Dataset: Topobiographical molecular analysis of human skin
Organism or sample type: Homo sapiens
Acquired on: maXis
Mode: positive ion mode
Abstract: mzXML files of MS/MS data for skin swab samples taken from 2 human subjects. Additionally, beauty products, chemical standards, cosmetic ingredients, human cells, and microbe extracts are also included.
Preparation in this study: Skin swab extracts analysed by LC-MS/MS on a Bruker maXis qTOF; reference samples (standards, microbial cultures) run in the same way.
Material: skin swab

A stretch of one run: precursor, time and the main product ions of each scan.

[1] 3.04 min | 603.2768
strong (>30%): 245.0701 415.1646
medium (5-30%): 209.0484 227.0586 263.0800 416.1663 417.1707
weak (<5%): 433.1771

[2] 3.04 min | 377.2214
strong (>30%): 171.1021 189.1115
medium (5-30%): 107.0860 125.0960 133.0875 135.0776 172.1062 190.1138 248.1410 357.1605 375.1366 375.1690
weak (<5%): 91.0524 95.0884 111.0768 119.0517 133.0439 160.0959 171.0358 185.1211 187.1201 224.0412 225.0392 263.1383 285.1598

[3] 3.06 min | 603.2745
strong (>30%): 415.1628
medium (5-30%): 191.0432 209.0471 227.0603 228.0616 237.1671 245.0677 263.0779 265.1417 413.2038 416.1670 433.1775
weak (<5%): 95.0897 111.0433 133.0898 155.0894 189.0998 365.1373 418.1584 448.1252

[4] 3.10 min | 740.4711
strong (>30%): 740.4653
medium (5-30%): 105.0385 114.1019 133.0866 199.0674 205.0928 219.1167 237.0784 257.9875 281.0486 285.0692 313.1996 346.2205 355.2281 387.1630 394.1852 415.0838 431.1800 453.2153 512.1918 614.4604 615.2837 666.9583 723.4365 725.3137 725.4557 737.8949 738.8318

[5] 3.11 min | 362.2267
strong (>30%): 163.0751 221.1345 362.2224
medium (5-30%): 105.0318 124.0823 133.0889 141.0732 149.0973 155.1026 164.0775 177.1124 179.1061 199.1256 200.1264 209.1645 239.0939 243.1539 296.6789 318.1997 319.2062 325.1971 332.7381 340.2104 340.7095 343.1559 347.1693 349.1206 360.1844

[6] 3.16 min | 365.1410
strong (>30%): 365.1364
medium (5-30%): 107.0483 115.0381 135.1181 136.0835 144.0809 153.0968 161.0582 185.0913 185.1183 187.1472 208.0760 219.1402 227.0988 232.0571 245.1821 271.1743 280.9384 283.1455 292.1585 323.0573 334.0956 363.1426 363.1729
weak (<5%): 171.1093 243.1000 248.1376 348.1472

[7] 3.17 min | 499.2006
strong (>30%): 499.1936
medium (5-30%): 181.0550 337.1069 338.1046 496.6845
weak (<5%): 102.0605 108.0572 133.0853 136.9314 139.1153 144.0523 182.0502 193.0490 216.0346 241.1210 248.1642 300.1441 308.1151 398.1901 415.2701 427.2505 446.0821 447.2124 448.1925 449.1527 454.2656 464.8567 497.3136

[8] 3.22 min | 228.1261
strong (>30%): 149.0598
medium (5-30%): 105.0340 150.0630 211.0942

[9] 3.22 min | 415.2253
strong (>30%): 233.0782
medium (5-30%): 102.0704 117.0700 123.0412 133.0885 146.0972 155.0981 164.1053 166.0919 167.0695 173.0960 177.1120 181.0521 188.1036 191.0622 215.0711 221.1519 232.8937 234.0799 239.1029 283.7144 327.2013 353.2221 392.0602 393.2381 406.7450 412.2044 412.2448

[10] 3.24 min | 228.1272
strong (>30%): 149.0596
medium (5-30%): 105.0337 118.0580 123.0501 127.1102 133.1002 140.1113 149.0851 150.0624 163.0273 167.1116 186.9552 191.1091 207.1393 211.0647
weak (<5%): 182.1534

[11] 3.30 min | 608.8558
strong (>30%): 597.8499 598.3605 600.3315 600.8476 601.3411 606.3731 606.8717
medium (5-30%): 127.0766 133.0347 133.0832 153.0854 157.0871 177.1131 195.1210 217.1022 305.1552 317.1279 365.1367 369.1858 455.7073 492.2498 521.7751 531.6949 590.3445 597.9349 598.8561 599.3666 600.6443

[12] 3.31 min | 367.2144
strong (>30%): 365.1355 367.2095
medium (5-30%): 129.0926 138.0223 161.1365 166.0851 167.0715 180.1159 190.0661 191.0898 195.0941 209.0753 215.0392 239.1030 251.1230 287.1811 291.1739 293.1385 309.1689 310.1692 331.1405 331.1963 349.1686 351.2485 353.1215 359.2299 365.1949 365.2292

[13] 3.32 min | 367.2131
strong (>30%): 365.1374 365.1952 367.2082
medium (5-30%): 120.0755 121.1082 136.0509 147.0431 167.0678 207.0762 213.0321 222.1275 223.0960 226.1140 233.1213 251.1242 252.1294 265.1446 279.1517 280.1657 284.6931 291.1607 292.1516 309.1688 317.0674 327.0754 333.1077 349.2041 365.0661

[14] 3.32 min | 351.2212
strong (>30%): 125.0985 146.0708 185.1101 208.0874 221.1489 225.1106 241.1454 255.0037 276.2031 289.9909 294.1088 295.1384 326.1664 333.1981 349.1015 349.1610 349.1879
medium (5-30%): 207.1313

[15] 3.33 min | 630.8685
strong (>30%): 309.1055 349.1795 365.1319 437.2317 481.2682 569.3186 599.9537 619.8708 620.8768 622.3440 622.8537 628.3862 628.8807 629.3554
medium (5-30%): 111.0452 144.0712 247.0690 256.1957 283.1119 337.1038 367.2017 393.2036 435.2099 516.9402 544.8322 563.2828 608.3099 620.3650

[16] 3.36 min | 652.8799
strong (>30%): 337.1022 644.3654 650.3952 650.8939 652.8727
medium (5-30%): 133.0898 134.0923 137.0547 157.0963 221.1283 253.1441 261.1365 263.1124 272.1573 309.6663 329.1499 338.1036 393.2146 481.2504 547.2843 630.3219 633.8909 634.9199 641.8791 642.3763 643.3893 644.8657 645.3161

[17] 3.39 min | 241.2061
strong (>30%): 241.2027
medium (5-30%): 163.0739 201.1110 202.0838 239.0887
weak (<5%): 107.0489 123.1156 124.1195 140.1489 141.0885 160.9901 164.0747 173.0499 177.1371 177.9795 179.1378 186.0690 191.1447 195.0880 195.1373 205.0158 207.1135 208.0817 214.0606 219.0489 220.0907 221.0984 239.1310

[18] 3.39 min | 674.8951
strong (>30%): 133.0885 261.1247 305.1603 349.1801 393.2103 437.2316 481.2528 482.2730 663.8889 664.4062 664.8937 666.3686 666.8483 667.3994 672.4097 672.9122
medium (5-30%): 135.0672 181.0950 259.1126 277.1854 304.1145 304.1492 350.2095 361.1693 624.3809 637.3366 652.8603 673.2779

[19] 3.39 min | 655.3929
strong (>30%): 111.0411 125.0963 133.0867 141.0518 147.0769 151.0456 219.1195 225.1286 243.1202 267.1492 287.1338 309.6732 337.0972 340.1112 347.0689 377.1742 396.7232 430.1194 522.6881 549.2860 644.3737 645.3662 647.3718 652.3439 652.8693 653.0396 653.3727 653.8642

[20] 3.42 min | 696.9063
strong (>30%): 694.4167 694.9216 696.9011
medium (5-30%): 91.0467 133.0842 163.0907 197.0779 261.1328 265.1707 338.1123 349.1859 429.1799 437.1286 437.2368 494.7762 526.2762 614.0562 621.4734 685.4247 685.9145 686.4073 686.9167 688.3757 688.8965 689.3759 689.4124 689.8807 695.2039

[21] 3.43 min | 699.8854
strong (>30%): 181.0502 696.8945 697.4053 697.9130 699.8804
medium (5-30%): 133.0878 170.1037 177.0922 219.1461 231.0951 245.1292 261.1361 343.0989 349.1773 382.1484 395.1093 437.2343 448.7608 480.2463 481.2519 493.1986 510.2767 608.3202 688.3895 689.8928 696.3704 697.2178 698.1525

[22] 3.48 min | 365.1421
strong (>30%): 106.0433 159.1187 184.0837 191.1035 195.1012 201.9359 204.0775 205.1468 207.0934 249.0983 249.1422 293.2129 327.1510 328.0182 329.1318 329.2040 349.1291 349.1833 363.1781 363.2186

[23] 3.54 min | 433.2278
strong (>30%): 107.0499 131.0492 307.1702 308.1730 361.1821
medium (5-30%): 133.0645 144.0593 147.0806 157.0672 161.0971 171.0794 173.0947 174.0592 187.1114 189.1267 190.1345 203.0696 211.1113 225.0898 239.0967 305.1549 306.1455 326.1880 349.1787 350.1804 379.1863 379.3395 415.1199

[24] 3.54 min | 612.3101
strong (>30%): 107.0492 283.1678 307.1671
medium (5-30%): 115.0375 131.0481 134.0248 150.0763 151.0407 185.0669 187.1146 207.1163 219.0184 259.0777 284.1745 295.0988 301.1797 308.1745 325.1758 339.1146 343.1847 349.1795 361.1789 367.1910 373.1653 379.1906 434.1241 591.2879 609.2225

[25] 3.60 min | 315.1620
strong (>30%): 107.0490 133.0650
medium (5-30%): 105.0692 108.0516 121.0635 134.0650 149.0601 191.1063
weak (<5%): 105.0322 150.0633 297.1503

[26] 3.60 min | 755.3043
strong (>30%): 337.1407
medium (5-30%): 111.0413 123.0854 157.0971 169.1042 221.0515 222.1614 237.0232 247.0879 297.0589 300.1991 305.1522 337.1010 338.1453 408.0655 416.2387 427.7724 432.0803 437.2616 440.1363 442.5240 502.6658 557.3394 595.2106 605.8659 700.5763 709.9322 755.3131

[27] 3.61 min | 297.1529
strong (>30%): 107.0499 133.0646
medium (5-30%): 103.0511 105.0683 108.0545 109.1013 125.0586 131.0836 134.0674 135.1181 137.1292 165.1666 176.1199 177.0930 178.0884 191.1075 193.0903 195.0679 205.0984 211.0722 220.1420 239.2279 241.0715 245.1634 250.0532 252.0409 257.2471 279.0755

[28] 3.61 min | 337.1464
strong (>30%): 107.0469 156.0764 173.0124 191.1448 195.0679 196.0716 196.1329 206.1162 219.0549 223.0988 241.1178 251.1642 265.0866 333.9394 335.1816 335.2213

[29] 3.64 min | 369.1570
strong (>30%): 124.0800 136.9895 145.0419 147.1228 167.1065 169.0809 192.1163 199.0758 227.0299 230.1470 235.1476 243.1008 257.1546 273.0831 307.1490 308.1010 312.0500 316.1373 317.2058 322.2574 328.2561 349.1829 354.1646 354.9320 366.1432 366.2616 367.1364 367.2065

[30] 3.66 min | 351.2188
strong (>30%): 351.2137
medium (5-30%): 121.0690 123.0457 135.0811 166.0902 179.1023 182.0742 219.1431 251.1767 262.1747 264.9020 287.1170 293.1686 311.6672 312.0991 315.1270 319.1100 349.1571 349.1984

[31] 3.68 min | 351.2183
strong (>30%): 189.1270 275.2095 349.1591 349.1988
medium (5-30%): 113.0466 120.0842 128.0713 133.1057 139.0706 151.1140 153.9598 161.1339 167.9942 177.9397 195.1016 195.1317 202.0546 214.0926 217.1551 218.0848 259.1798 267.1394 272.0294 272.0589 273.1914 299.1613 326.1808 335.2179

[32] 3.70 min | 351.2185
strong (>30%): 351.2135
medium (5-30%): 131.0836 151.0774 151.1019 152.0369 187.1147 246.9973 317.2129 349.1683 349.1983
weak (<5%): 119.1623 126.0522 155.1144 169.0525 183.0979 211.0607 225.1078 249.1517 302.1486 317.0677 330.8476 331.1876 335.9297

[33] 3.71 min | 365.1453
strong (>30%): 91.0524 105.0670 125.1008 133.1012 139.1129 144.0594 164.0799 200.0701 234.0726 243.0946 253.2101 267.1559 286.0804 286.1813 291.1941 293.2114 301.2335 302.0399 303.1848 319.1421 330.0994 351.9158 363.1865 363.2175

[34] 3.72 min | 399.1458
strong (>30%): 200.0745
medium (5-30%): 91.0536 155.0164 201.0778
weak (<5%): 202.0717

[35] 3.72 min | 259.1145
strong (>30%): 155.0173 200.0741 237.0581
medium (5-30%): 91.0540 92.0569 93.0649 104.9332 111.0265 157.0144 165.0210 201.0777 202.0699 204.9790 210.1404 219.0462 223.0409 228.0594 229.0355 229.0746 230.9991 232.0452 238.0571 239.0497 242.1192 244.0584 246.0646 256.0284 257.2490

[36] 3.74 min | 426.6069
strong (>30%): 190.0305 200.0730 223.0639 224.0517 226.0524 253.9906 256.0095 272.0054 297.0329 299.0473 317.0606 319.0531 326.0618 335.0728 336.0707 424.2858
medium (5-30%): 137.0966 138.0134 178.1335 201.0771 222.0536 241.0702 271.0139 315.0568 326.6838 336.1520 339.0763 346.0779

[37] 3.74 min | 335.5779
strong (>30%): 129.0900 149.0609 150.0661 165.0950 200.0722 201.0814 209.1212 235.0286 238.0179 254.0618 256.0345 274.0459 316.0453 319.1030 321.0936
medium (5-30%): 91.0562 162.9790 193.0157 219.1785 237.0813 243.0914 249.1485 252.0945 252.9887 291.1781 318.0384 333.2930

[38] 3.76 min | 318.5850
strong (>30%): 209.9900 228.0016 237.0602 246.0105 256.0290 274.0376 292.0476
medium (5-30%): 150.0591 180.0651 200.0740 211.9888 212.9944 219.0460 223.0393 238.1754 239.0568 246.0675 247.0628 248.0576 255.0705 258.0256 263.1671 264.0265 276.0347 290.1721 301.0780 303.9932 309.1067

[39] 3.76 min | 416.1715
strong (>30%): 200.0745
medium (5-30%): 91.0545 155.0161 201.0767 202.0705 237.0569 328.0897
weak (<5%): 246.0632 256.0318

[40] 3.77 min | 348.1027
strong (>30%): 106.0697 154.0339 256.0294 274.0423 311.2199 326.0077 326.1018 328.0909 336.0739 346.2603
medium (5-30%): 105.0751 124.0822 139.0214 139.1105 141.0518 141.0872 169.1171 170.0128 190.0303 200.0752 201.0751 209.0320 218.0349 233.0546 246.0638 252.0534 255.0482 337.0858

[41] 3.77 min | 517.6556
strong (>30%): 237.0576 246.0634 328.0871 418.1145 419.1179
medium (5-30%): 154.0881 155.0154 182.0643 199.1232 200.0742 208.0888 223.0404 228.0547 232.0476 238.0602 247.0586 251.0707 256.0270 274.0409 292.0489 297.1477 319.0854 321.0911 321.1668 329.0893 427.1121 441.1030 461.1142

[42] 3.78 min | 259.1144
strong (>30%): 155.0148 200.0738 237.0590 246.0623
medium (5-30%): 91.0564 143.1111 156.0194 191.0511 200.1683 201.0774 202.0712 205.0328 209.0262 228.0540 232.0509 237.1638 237.1883 238.0633 239.0659 241.1484 245.0449 246.1759 247.0591 253.0745 255.0608
weak (<5%): 117.0900 229.0533 244.0655

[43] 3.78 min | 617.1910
strong (>30%): 237.0586 246.0645 418.1141 419.1163
medium (5-30%): 118.0644 120.0798 201.0750 217.0965 217.9585 218.0289 222.0554 223.0464 226.1917 228.0498 238.0580 247.0600 269.0841 307.1259 319.2128 328.0870 348.0992 416.1435 421.1061 427.1237 428.1124 429.2166 450.1808 468.1497

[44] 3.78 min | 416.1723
strong (>30%): 200.0739
medium (5-30%): 91.0548 106.0637 155.0172 191.0670 201.0775 202.0729 217.0957 222.0563 256.0253 274.0460 325.1120 328.0882 385.1195
weak (<5%): 151.1212 218.0553 219.1753 227.0866 230.9951 237.0581 264.0177 297.1751 326.1519 339.9203 355.2201

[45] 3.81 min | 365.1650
strong (>30%): 123.0425 167.1039 189.0943 193.0116 204.0946 210.0164 211.0221 211.0924 243.0658 243.1000 251.1295 254.1379 277.1591 279.0875 291.1603 296.7266 315.1130 330.2366 363.1759 363.2074
medium (5-30%): 167.0652 194.0139 261.0706 283.2493 310.2124 348.2330 362.1789

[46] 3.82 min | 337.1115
strong (>30%): 151.1140 165.0950 167.0731 173.1327 197.0947 216.0930 226.9880 229.9721 253.9890 285.1799 303.1169 303.1585 312.0184 335.1832
medium (5-30%): 155.1092 221.9659 236.0936 251.1595 261.0640 297.0794 316.0843

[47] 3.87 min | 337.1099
strong (>30%): 337.1052
medium (5-30%): 117.0922 145.0977 169.1352 212.0901 235.1810 274.0762 277.1743 329.2690 335.1831 335.2216
weak (<5%): 119.0863 125.0941 159.0761 204.1485 251.1642 253.0240 278.1716 281.0018 294.1431 297.0659 297.1616 314.0570 319.0887 319.8848 335.1433

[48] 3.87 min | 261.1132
strong (>30%): 91.0562 109.0680 151.1116 193.1566 200.0739 222.0561 225.1107 226.0783 227.1707 240.0693 248.0075 259.1255

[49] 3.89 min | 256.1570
strong (>30%): 105.0339 163.0752
medium (5-30%): 123.0809 147.0768 164.0793 169.0885 200.0867 203.0816 212.2013 224.0320 239.0628
weak (<5%): 104.9487 106.0367 107.0858 128.0240 140.1088 183.1757 204.0461 217.0378

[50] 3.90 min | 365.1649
strong (>30%): 164.0772 193.0121 261.0772
medium (5-30%): 152.1176 168.0689 175.0080 192.1134 202.0573 207.1019 209.1239 227.1315 235.0802 243.1078 244.1556 248.1388 253.1212 265.1801 279.0839 281.1415 288.1485 328.1369 328.1801 334.2479 345.3411 349.0122 363.1838 363.2289 363.3145

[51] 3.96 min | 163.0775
strong (>30%): 105.0332 163.0748
medium (5-30%): 106.0364
